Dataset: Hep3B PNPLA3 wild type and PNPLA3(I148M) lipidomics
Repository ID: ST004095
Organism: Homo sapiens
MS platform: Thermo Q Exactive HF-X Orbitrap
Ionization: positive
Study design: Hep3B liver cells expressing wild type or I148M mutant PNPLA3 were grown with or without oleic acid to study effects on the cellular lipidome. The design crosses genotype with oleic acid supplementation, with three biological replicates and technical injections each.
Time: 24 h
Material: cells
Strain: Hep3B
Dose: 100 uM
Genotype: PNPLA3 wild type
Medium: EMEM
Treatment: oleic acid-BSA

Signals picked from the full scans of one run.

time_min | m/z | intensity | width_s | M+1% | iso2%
13.43 | 563.4644 | 3.2e6 | 6 | 32 | -
13.43 | 558.5090 | 1.4e6 | 6 | 40 | -
13.43 | 523.4723 | 7.7e5 | 5 | - | -
13.43 | 965.9119 | 5.9e5 | 25 | - | -
13.43 | 1331.8186 | 5.1e5 | 5 | - | -
13.45 | 806.5686 | 3.5e6 | 9 | 64 | -
13.45 | 746.6259 | 2.8e6 | 14 | 27 | -
13.45 | 772.6411 | 8.2e5 | 16 | - | -
13.45 | 700.6067 | 6.5e5 | 53 | - | -
13.46 | 605.4540 | 6.4e6 | 7 | 42 | 13
13.46 | 285.2422 | 4.1e6 | 6 | 20 | -
13.46 | 848.6172 | 1.4e6 | 13 | 49 | -
13.46 | 986.7134 | 1.3e6 | 9 | 76 | -
13.46 | 664.4574 | 1.3e6 | 71 | - | -
13.46 | 1151.0161 | 7.3e5 | 6 | 98 | -
13.48 | 549.4875 | 5.1e6 | 7 | 47 | -
13.48 | 846.6007 | 1.1e6 | 8 | - | -
13.48 | 1171.9457 | 7.8e5 | 6 | 87 | -
13.49 | 850.6313 | 1.0e6 | 28 | 55 | -
13.49 | 1205.9869 | 9.9e5 | 8 | 90 | -
13.51 | 706.5382 | 3.2e6 | 13 | 50 | -
13.51 | 1080.7405 | 2.3e6 | 8 | 69 | -
13.52 | 639.4957 | 6.3e6 | 8 | 44 | 11
13.52 | 1232.0020 | 2.5e6 | 8 | 83 | 38
13.52 | 655.4695 | 2.2e6 | 9 | 41 | 31
13.52 | 537.5355 | 1.0e6 | 59 | - | -
13.54 | 634.5404 | 5.8e6 | 9 | 43 | 11
13.54 | 313.2735 | 2.6e6 | 18 | 23 | -
13.54 | 863.6351 | 2.3e6 | 18 | - | -
13.54 | 1068.6868 | 1.1e6 | 6 | - | -
13.54 | 676.5269 | 8.1e5 | 5 | - | -
13.54 | 716.5525 | 7.7e5 | 59 | - | -
13.54 | 618.5168 | 6.6e5 | 7 | - | -
13.54 | 679.5678 | 5.4e5 | 6 | - | -
13.54 | 645.4972 | 5.4e5 | 15 | - | -
13.54 | 740.5568 | 5.3e5 | 22 | - | -
13.55 | 934.6376 | 1.1e6 | 6 | 66 | -
13.55 | 778.6125 | 9.7e5 | 20 | - | -
13.55 | 1308.0346 | 6.7e5 | 6 | 125 | -
13.55 | 658.5957 | 6.3e5 | 48 | - | -
13.55 | 802.5809 | 5.1e5 | 13 | - | -
13.57 | 643.5295 | 4.9e6 | 8 | 51 | 11
13.57 | 617.5502 | 1.1e6 | 11 | 50 | -
13.57 | 902.8173 | 8.9e5 | 58 | - | -
13.57 | 625.5191 | 8.0e5 | 9 | - | -
13.57 | 287.2368 | 7.3e5 | 6 | - | -
13.57 | 1534.1770 | 6.3e5 | 22 | - | -
13.57 | 1519.1505 | 6.1e5 | 14 | - | -
13.58 | 702.5429 | 6.4e6 | 10 | 39 | 8
13.58 | 340.2927 | 2.8e6 | 19 | - | -
13.58 | 361.2735 | 1.7e6 | 8 | - | -
13.58 | 653.5496 | 1.0e6 | 10 | 62 | -
13.58 | 774.6677 | 9.2e5 | 16 | - | -
13.58 | 755.5394 | 6.8e5 | 12 | - | -
13.58 | 1568.1595 | 5.6e5 | 8 | - | -
13.60 | 777.6101 | 4.7e6 | 22 | - | -
13.60 | 524.5402 | 4.6e6 | 7 | 37 | 11
13.60 | 1258.0190 | 3.1e6 | 6 | 82 | 44
13.60 | 780.5515 | 1.3e6 | 10 | 50 | -
13.60 | 768.3355 | 9.3e5 | 12 | - | -
13.60 | 1582.1773 | 7.8e5 | 14 | 72 | -
13.60 | 790.6174 | 6.8e5 | 12 | - | -
13.60 | 1532.1574 | 6.3e5 | 13 | - | -
13.60 | 1154.7538 | 5.8e5 | 5 | - | -
13.60 | 1150.8014 | 5.5e5 | 8 | - | -
13.60 | 819.4291 | 5.2e5 | 9 | - | -
13.61 | 1132.7718 | 3.5e6 | 7 | 59 | 24
13.61 | 797.6539 | 3.5e6 | 23 | 54 | -
13.61 | 591.5348 | 2.5e6 | 10 | 46 | -
13.61 | 1540.1330 | 1.8e6 | 6 | 81 | 55
13.61 | 1544.1621 | 1.3e6 | 10 | 105 | -
13.61 | 774.6838 | 1.2e6 | 23 | 44 | -
13.61 | 1564.1327 | 8.1e5 | 6 | 76 | 84
13.61 | 1528.1324 | 7.9e5 | 9 | - | -
13.61 | 723.5105 | 7.1e5 | 52 | - | -
13.61 | 1558.1708 | 6.8e5 | 8 | - | -
13.63 | 629.5504 | 5.6e6 | 9 | 44 | -
13.63 | 792.5509 | 4.6e6 | 9 | 48 | -
13.63 | 1502.1178 | 8.9e5 | 9 | 93 | -
13.63 | 818.5693 | 6.8e5 | 15 | - | -
13.63 | 1570.1775 | 6.5e5 | 13 | 84 | -
13.63 | 822.6357 | 6.4e5 | 13 | - | -
13.63 | 812.5620 | 6.3e5 | 18 | - | -
13.64 | 754.5361 | 1.9e6 | 11 | - | -
13.64 | 780.9434 | 9.0e5 | 14 | - | -
13.64 | 696.6497 | 8.2e5 | 10 | - | -
13.64 | 766.5723 | 7.7e5 | 21 | - | -
13.64 | 1401.0905 | 7.5e5 | 24 | 99 | -
13.64 | 703.6549 | 6.2e5 | 70 | - | -
13.64 | 1149.7972 | 5.8e5 | 8 | - | -
13.64 | 764.3554 | 5.5e5 | 5 | - | -
13.64 | 1427.1031 | 5.3e5 | 10 | - | -
13.64 | 771.5302 | 5.1e5 | 7 | - | -
13.66 | 1181.9867 | 4.1e6 | 14 | 82 | 38
13.66 | 728.5589 | 3.5e6 | 10 | 48 | 12
13.66 | 860.6143 | 1.8e6 | 22 | 47 | -
13.66 | 1389.0907 | 1.1e6 | 14 | 83 | -
13.66 | 799.6609 | 5.7e5 | 14 | - | -
13.67 | 707.5010 | 3.7e6 | 6 | 54 | 15
13.67 | 1284.0359 | 1.1e6 | 8 | 94 | -
13.67 | 1363.0740 | 1.0e6 | 7 | 85 | -
13.67 | 387.2895 | 9.9e5 | 8 | - | -
13.67 | 1177.0312 | 5.5e5 | 7 | - | -
13.67 | 1198.9622 | 5.3e5 | 4 | - | -
13.67 | 663.6394 | 5.1e5 | 47 | - | -
13.69 | 669.5457 | 2.9e6 | 7 | 57 | -
13.69 | 663.4534 | 2.5e6 | 67 | - | -
13.69 | 796.6195 | 1.4e6 | 27 | - | -
13.69 | 512.4157 | 9.1e5 | 75 | - | -
13.70 | 571.4611 | 6.7e5 | 45 | - | -
13.70 | 876.8015 | 6.7e5 | 44 | - | -
13.70 | 468.3896 | 6.4e5 | 67 | - | -
13.70 | 830.5926 | 6.2e5 | 15 | - | -
13.72 | 575.5033 | 6.6e6 | 14 | 46 | -
13.72 | 672.5257 | 9.0e5 | 70 | - | -
13.72 | 1323.8525 | 7.7e5 | 7 | 50 | -
13.72 | 214.4574 | 7.1e5 | 17 | - | -
13.72 | 712.5876 | 6.2e5 | 6 | - | -
13.72 | 677.4666 | 6.1e5 | 13 | - | -
13.72 | 816.6250 | 5.2e5 | 16 | - | -
13.73 | 667.6137 | 1.9e6 | 67 | - | -
13.73 | 680.4802 | 1.2e6 | 74 | - | -
13.73 | 1203.0483 | 1.2e6 | 5 | 82 | -
13.73 | 593.5135 | 1.1e6 | 7 | - | -
13.73 | 1223.9766 | 9.6e5 | 8 | 94 | 45
13.73 | 868.6076 | 9.0e5 | 10 | - | -
13.73 | 1263.8315 | 9.0e5 | 5 | 58 | -
13.73 | 760.6676 | 6.6e5 | 24 | - | -
13.73 | 338.3416 | 5.8e5 | 31 | - | -
13.73 | 483.4088 | 5.0e5 | 22 | - | -
13.76 | 822.5977 | 6.5e6 | 20 | 57 | -
13.78 | 771.6393 | 9.7e5 | 22 | 55 | -
13.78 | 886.6291 | 7.6e5 | 14 | 55 | -
13.78 | 1136.7671 | 7.1e5 | 7 | 57 | -
13.78 | 527.4348 | 5.3e5 | 72 | - | -
13.79 | 847.6901 | 1.1e6 | 13 | 75 | -
13.81 | 890.6374 | 1.5e6 | 7 | 50 | -
13.81 | 846.6379 | 5.2e5 | 15 | - | -
13.82 | 794.6059 | 5.1e6 | 19 | 50 | -
13.82 | 614.4837 | 2.0e6 | 81 | - | -
13.82 | 550.5550 | 1.5e6 | 8 | 39 | -
13.82 | 970.7190 | 1.0e6 | 8 | 65 | -
13.82 | 641.5491 | 5.3e5 | 5 | - | -
13.84 | 1106.7559 | 1.8e6 | 7 | 69 | 26
13.85 | 588.5328 | 6.7e6 | 7 | 41 | 10
13.85 | 825.6194 | 2.2e6 | 17 | - | -
13.85 | 1181.0400 | 1.9e6 | 5 | 80 | 40
13.85 | 610.5860 | 1.6e6 | 7 | 58 | -
13.85 | 842.5917 | 1.4e6 | 12 | 49 | -
13.87 | 778.5756 | 3.2e6 | 9 | 49 | 14
13.87 | 1234.0190 | 2.2e6 | 7 | 92 | 39
13.87 | 604.5061 | 8.8e5 | 8 | 34 | -
13.87 | 352.2458 | 7.0e5 | 27 | - | -
13.88 | 665.5986 | 1.9e6 | 39 | - | -
13.88 | 1207.0567 | 1.8e6 | 5 | 63 | 40
13.88 | 530.5294 | 5.7e5 | 7 | - | -
13.88 | 290.2689 | 5.6e5 | 32 | - | -
13.90 | 686.6272 | 4.4e6 | 71 | 33 | -
13.90 | 824.6154 | 3.9e6 | 20 | - | -
13.90 | 719.6499 | 6.6e5 | 60 | - | -
13.90 | 384.3259 | 5.6e5 | 60 | - | -
13.91 | 1260.0346 | 4.7e6 | 6 | 83 | 38
13.91 | 820.6219 | 4.3e6 | 29 | 61 | 15
13.91 | 688.5209 | 9.6e5 | 76 | - | -
13.93 | 339.2894 | 4.7e6 | 7 | 25 | -
13.93 | 337.2737 | 4.7e6 | 7 | 20 | -
13.93 | 601.5192 | 4.5e6 | 6 | 41 | -
13.93 | 826.6312 | 2.6e6 | 27 | - | -
13.93 | 665.6554 | 2.3e6 | 62 | 45 | -
13.93 | 274.2740 | 2.3e6 | 40 | - | -
13.93 | 619.5300 | 2.2e6 | 6 | 41 | -
13.93 | 657.5932 | 1.3e6 | 42 | - | -
13.93 | 663.5668 | 1.1e6 | 6 | 29 | -
13.93 | 684.6115 | 1.0e6 | 39 | - | -
13.93 | 668.6173 | 9.9e5 | 54 | - | -
13.93 | 496.4208 | 9.5e5 | 69 | - | -
13.93 | 313.3211 | 8.5e5 | 39 | - | -
13.93 | 452.3945 | 6.2e5 | 42 | - | -
13.93 | 759.6734 | 5.5e5 | 24 | - | -
13.95 | 721.5934 | 5.3e6 | 25 | - | -
13.95 | 666.6013 | 9.9e5 | 71 | - | -
13.95 | 1052.6917 | 8.6e5 | 8 | 58 | -
13.95 | 438.3788 | 7.6e5 | 38 | 37 | -
13.95 | 603.4960 | 5.4e5 | 7 | - | -
13.96 | 683.6574 | 8.3e5 | 48 | - | -
13.98 | 1237.8146 | 5.5e5 | 7 | 75 | -
13.99 | 707.6055 | 1.6e6 | 30 | - | -
13.99 | 1027.9128 | 1.3e6 | 26 | 88 | -
13.99 | 1011.9064 | 1.1e6 | 18 | 70 | 34
13.99 | 704.6310 | 7.3e5 | 39 | - | -
14.01 | 723.6020 | 3.5e6 | 30 | 45 | 12
14.01 | 745.6553 | 3.2e6 | 27 | 41 | 12
14.01 | 729.6610 | 1.8e6 | 27 | 43 | -
14.01 | 1005.8567 | 1.3e6 | 28 | 70 | -
14.01 | 271.1516 | 7.4e5 | 25 | - | -
14.01 | 760.6900 | 6.0e5 | 25 | 41 | -
14.01 | 725.6879 | 5.8e5 | 26 | 58 | -
14.02 | 699.6035 | 1.2e6 | 67 | - | -
14.02 | 944.7028 | 5.1e5 | 7 | 43 | -
14.04 | 722.5963 | 1.4e6 | 25 | - | -
14.04 | 641.5977 | 1.1e6 | 13 | 53 | -
14.04 | 660.5564 | 8.7e5 | 9 | 47 | -
14.04 | 658.6246 | 8.2e5 | 12 | 56 | -
14.04 | 708.6094 | 6.8e5 | 37 | - | -
14.05 | 665.5117 | 9.8e5 | 7 | 48 | -
14.07 | 818.5671 | 2.3e6 | 7 | 46 | -
14.07 | 655.5657 | 1.4e6 | 8 | 49 | -
14.08 | 748.6138 | 2.9e6 | 22 | - | -
14.08 | 768.5883 | 2.1e6 | 26 | 50 | -
14.08 | 640.5633 | 8.6e5 | 6 | 52 | -
14.08 | 618.5820 | 8.2e5 | 7 | 54 | -
14.08 | 600.5717 | 7.1e5 | 6 | - | -
14.08 | 868.5813 | 6.3e5 | 5 | 61 | -
14.10 | 703.6261 | 2.7e6 | 60 | - | -
14.10 | 733.5168 | 2.0e6 | 6 | 33 | 14
14.10 | 707.4988 | 1.6e6 | 12 | 49 | 16
14.10 | 695.5613 | 5.6e5 | 6 | - | -
14.11 | 712.5875 | 5.1e6 | 6 | 53 | 13
14.11 | 686.5732 | 3.6e6 | 10 | 48 | 11
14.11 | 717.5428 | 3.5e6 | 6 | 53 | -
14.11 | 772.6215 | 3.5e6 | 17 | 44 | -
14.11 | 691.5274 | 3.0e6 | 11 | 52 | 16
14.11 | 860.6151 | 1.5e6 | 12 | 52 | -
14.11 | 339.2894 | 1.5e6 | 6 | - | -
14.11 | 369.3514 | 7.6e5 | 15 | 39 | -
14.11 | 1566.1469 | 7.6e5 | 5 | 81 | -
14.11 | 866.2017 | 6.3e5 | 9 | 75 | 93
14.13 | 629.5504 | 5.0e6 | 6 | 46 | -
14.13 | 792.5513 | 4.3e6 | 7 | 52 | -
14.13 | 1353.8628 | 3.0e6 | 7 | 77 | 35
14.13 | 1540.1328 | 1.4e6 | 5 | 76 | 47
14.13 | 1375.8461 | 1.1e6 | 6 | 81 | 44
14.13 | 910.6347 | 1.1e6 | 9 | 62 | 30
14.13 | 814.5324 | 7.1e5 | 5 | 44 | -
14.13 | 742.5721 | 7.0e5 | 20 | - | -
14.13 | 717.6136 | 6.4e5 | 40 | - | -
14.13 | 841.6417 | 6.1e5 | 13 | - | -
14.14 | 888.6475 | 3.8e6 | 12 | 62 | -
14.14 | 1370.8895 | 1.7e6 | 6 | 66 | 39
14.16 | 1120.7719 | 1.6e6 | 7 | 69 | 26
14.17 | 614.5486 | 1.4e6 | 6 | 38 | -
14.17 | 823.6384 | 8.3e5 | 4 | - | -
14.17 | 732.5898 | 7.5e5 | 18 | - | -
14.17 | 1026.6775 | 6.4e5 | 6 | - | -
14.19 | 890.6626 | 3.0e6 | 13 | - | -
14.19 | 827.6339 | 1.3e6 | 27 | 35 | -
14.19 | 758.6059 | 1.0e6 | 32 | - | -
14.19 | 1558.1781 | 9.6e5 | 6 | 90 | -
14.19 | 852.6465 | 7.1e5 | 17 | - | -
14.20 | 796.6213 | 5.6e6 | 12 | 43 | 13
14.20 | 807.6353 | 4.9e6 | 8 | 49 | -
14.20 | 574.5556 | 1.5e6 | 7 | 48 | -
14.20 | 872.6169 | 9.0e5 | 5 | - | -
14.20 | 1152.7999 | 6.2e5 | 5 | 69 | -
14.22 | 822.6372 | 2.4e6 | 13 | 39 | -
14.22 | 592.5664 | 1.6e6 | 7 | 52 | -
14.22 | 878.5861 | 1.5e6 | 5 | - | -
14.22 | 849.6162 | 1.2e6 | 12 | - | -
14.23 | 610.5403 | 4.5e6 | 5 | 37 | -
14.23 | 891.6655 | 1.4e6 | 14 | - | -
14.23 | 626.5147 | 1.2e6 | 6 | - | -
14.23 | 946.5724 | 7.9e5 | 6 | - | -
14.23 | 1429.1198 | 5.7e5 | 6 | 135 | -
14.25 | 826.5723 | 4.9e6 | 11 | 47 | 20
14.25 | 605.5841 | 3.9e6 | 6 | 42 | -
14.25 | 1398.1492 | 2.9e6 | 5 | 73 | 42
14.25 | 781.6205 | 2.4e6 | 10 | 35 | -
14.25 | 862.6305 | 1.8e6 | 10 | - | -
14.25 | 570.5472 | 1.6e6 | 6 | 41 | -
14.25 | 346.3330 | 1.5e6 | 6 | - | -
14.25 | 214.4563 | 1.3e6 | 6 | - | -
14.25 | 1198.0901 | 1.1e6 | 3 | 76 | -
14.25 | 800.1085 | 9.2e5 | 7 | - | -
14.25 | 1548.1884 | 6.0e5 | 7 | - | -
14.26 | 879.5879 | 6.9e5 | 7 | - | -
14.28 | 662.5719 | 5.0e6 | 8 | 47 | 12
14.28 | 820.5846 | 3.2e6 | 7 | 62 | -
14.28 | 299.2579 | 1.8e6 | 6 | - | -
14.28 | 667.5269 | 1.5e6 | 7 | 49 | -
14.28 | 788.4809 | 1.0e6 | 10 | - | -
14.28 | 1455.1335 | 9.4e5 | 6 | 111 | -
14.28 | 1424.1631 | 9.2e5 | 5 | - | -
14.28 | 603.4956 | 7.2e5 | 5 | - | -
14.28 | 302.7933 | 5.3e5 | 6 | - | -
14.29 | 853.5892 | 1.3e6 | 17 | - | -
14.29 | 788.7514 | 1.2e6 | 9 | - | -
14.29 | 598.5406 | 1.0e6 | 8 | - | -
14.29 | 645.5452 | 1.0e6 | 6 | - | -
14.29 | 863.6344 | 1.0e6 | 14 | - | -
14.29 | 872.5674 | 8.4e5 | 7 | - | -
14.29 | 746.6502 | 6.0e5 | 6 | - | -
14.31 | 579.5345 | 1.7e6 | 7 | 38 | -
14.31 | 788.7750 | 1.3e6 | 21 | - | -
14.31 | 756.6346 | 1.2e6 | 6 | - | -
14.31 | 1610.2078 | 9.9e5 | 7 | - | -
14.31 | 1391.1063 | 6.8e5 | 6 | - | -
14.31 | 1599.2028 | 6.5e5 | 9 | - | -
14.32 | 214.4599 | 2.1e6 | 19 | - | -
14.32 | 800.5549 | 8.0e5 | 11 | - | -
14.33 | 631.5657 | 7.5e6 | 9 | 53 | 14
14.33 | 1544.1613 | 2.0e6 | 7 | 114 | 76
14.33 | 203.9101 | 6.7e5 | 15 | - | -
14.35 | 1602.2420 | 6.3e6 | 15 | 85 | 49
14.35 | 1577.2303 | 6.2e6 | 21 | - | -
14.35 | 833.6515 | 4.5e6 | 30 | 55 | -
14.35 | 794.5676 | 4.4e6 | 9 | 50 | -
14.35 | 1586.2099 | 3.4e6 | 8 | 105 | 51
14.35 | 1551.2116 | 2.3e6 | 12 | 55 | -
14.35 | 821.4715 | 2.3e6 | 12 | - | -
14.35 | 852.5882 | 2.3e6 | 15 | - | -
14.35 | 808.8658 | 1.5e6 | 10 | - | -
14.35 | 1582.1732 | 1.3e6 | 12 | 88 | -
14.35 | 203.6543 | 1.1e6 | 17 | - | -
14.35 | 203.6597 | 8.9e5 | 21 | - | -
14.35 | 768.7946 | 8.6e5 | 11 | - | -
14.35 | 898.5853 | 8.6e5 | 5 | - | -
14.35 | 766.3430 | 7.6e5 | 7 | - | -
14.35 | 1204.9005 | 6.9e5 | 4 | - | -
14.35 | 203.9057 | 6.8e5 | 4 | - | -
14.37 | 807.8726 | 2.2e6 | 12 | - | -
14.37 | 1563.2027 | 1.8e6 | 10 | - | -
14.37 | 783.1694 | 1.5e6 | 14 | - | -
14.37 | 796.1489 | 1.4e6 | 14 | - | -
14.37 | 788.2186 | 1.0e6 | 5 | - | -
14.37 | 1417.1198 | 9.4e5 | 7 | - | -
14.37 | 814.2157 | 8.2e5 | 5 | - | -
14.37 | 778.9018 | 6.3e5 | 6 | - | -
14.38 | 1518.1462 | 5.4e6 | 6 | 77 | 43
14.38 | 1628.2557 | 2.2e6 | 10 | 117 | 69
14.38 | 624.5558 | 1.4e6 | 6 | - | -
14.38 | 814.7456 | 1.4e6 | 13 | - | -
14.38 | 822.4874 | 1.1e6 | 13 | - | -
14.39 | 1560.1946 | 7.7e6 | 12 | 111 | 54
14.39 | 1576.2267 | 5.4e6 | 22 | - | -
14.39 | 1550.2097 | 2.4e6 | 14 | - | -
14.41 | 818.5902 | 4.5e6 | 27 | 61 | -
14.41 | 795.1343 | 3.4e6 | 15 | - | -
14.41 | 1578.2360 | 3.3e6 | 21 | 44 | -
14.41 | 782.1779 | 3.0e6 | 15 | - | -
14.41 | 214.4565 | 2.1e6 | 15 | - | -
14.41 | 1508.1594 | 1.8e6 | 12 | 120 | 71
14.41 | 789.7284 | 1.3e6 | 23 | - | -
14.41 | 1521.1542 | 1.2e6 | 6 | - | -
14.41 | 740.6391 | 1.2e6 | 10 | - | -
14.41 | 741.6305 | 7.9e5 | 5 | - | -
14.41 | 756.4802 | 7.5e5 | 10 | - | -
14.42 | 808.6655 | 2.0e6 | 4 | - | -
14.42 | 752.5723 | 1.6e6 | 7 | - | -
14.42 | 1515.1158 | 1.1e6 | 4 | - | -
14.42 | 872.5669 | 6.9e5 | 5 | - | -
14.45 | 844.6069 | 6.6e6 | 19 | 57 | -
14.45 | 789.5514 | 1.4e6 | 12 | - | -
14.45 | 778.5763 | 1.1e6 | 4 | - | -
14.45 | 732.5876 | 5.8e5 | 10 | - | -
14.47 | 769.5560 | 3.9e6 | 10 | - | -
14.47 | 788.7262 | 2.3e6 | 26 | - | -
14.47 | 1568.1625 | 1.9e6 | 8 | 66 | -
14.47 | 1556.1598 | 1.3e6 | 10 | 84 | -
14.47 | 1610.2114 | 1.3e6 | 9 | 90 | 58
14.47 | 788.4579 | 6.3e5 | 13 | - | -
14.48 | 1337.8673 | 6.7e6 | 8 | 75 | 27
14.48 | 1354.8940 | 4.2e6 | 7 | 93 | 47
14.48 | 1359.8485 | 3.2e6 | 6 | 70 | 29
14.48 | 659.5973 | 1.4e6 | 9 | - | -
14.48 | 681.5810 | 1.2e6 | 7 | - | -
14.48 | 788.1939 | 1.0e6 | 9 | - | -
14.48 | 936.6525 | 7.5e5 | 4 | - | -
14.50 | 1636.2268 | 6.5e5 | 9 | - | -
14.51 | 788.5308 | 4.1e6 | 12 | 55 | -
14.51 | 788.4814 | 1.2e6 | 6 | - | -
14.53 | 813.1166 | 1.0e6 | 6 | - | -
14.53 | 827.6331 | 8.9e5 | 16 | - | -
14.53 | 571.4611 | 8.2e5 | 39 | - | -
14.53 | 1574.2001 | 7.7e5 | 4 | - | -
14.53 | 790.0216 | 5.9e5 | 10 | - | -
14.53 | 806.5693 | 5.7e5 | 23 | - | -
14.54 | 1172.7646 | 1.5e6 | 8 | 89 | -
14.54 | 1598.2077 | 1.2e6 | 25 | 72 | -
14.54 | 811.1007 | 9.0e5 | 11 | - | -
14.54 | 646.6124 | 7.7e5 | 8 | - | -
14.54 | 904.6024 | 6.7e5 | 17 | - | -
14.56 | 848.6164 | 4.7e6 | 7 | 58 | 22
14.56 | 788.4321 | 7.2e5 | 10 | - | -
14.56 | 859.2514 | 5.9e5 | 9 | - | -
14.57 | 878.5870 | 1.4e6 | 12 | 57 | -
14.57 | 824.1069 | 8.6e5 | 11 | - | -
14.57 | 872.5672 | 8.3e5 | 11 | - | -
14.57 | 892.6057 | 7.6e5 | 14 | - | -
14.57 | 644.5968 | 5.4e5 | 5 | - | -
14.59 | 828.5754 | 9.5e5 | 16 | - | -
14.59 | 1624.2215 | 7.0e5 | 7 | 104 | -
14.59 | 1586.2028 | 6.0e5 | 9 | - | -
14.59 | 808.0904 | 5.3e5 | 7 | - | -
14.60 | 832.6545 | 2.5e6 | 22 | - | -
14.60 | 782.6518 | 9.7e5 | 6 | 58 | -
14.60 | 891.6664 | 7.8e5 | 19 | - | -
14.62 | 565.5666 | 4.5e6 | 19 | 48 | -
14.62 | 858.6691 | 1.3e6 | 28 | 57 | -
14.62 | 946.5713 | 9.7e5 | 19 | - | -
14.62 | 860.2502 | 6.4e5 | 5 | - | -
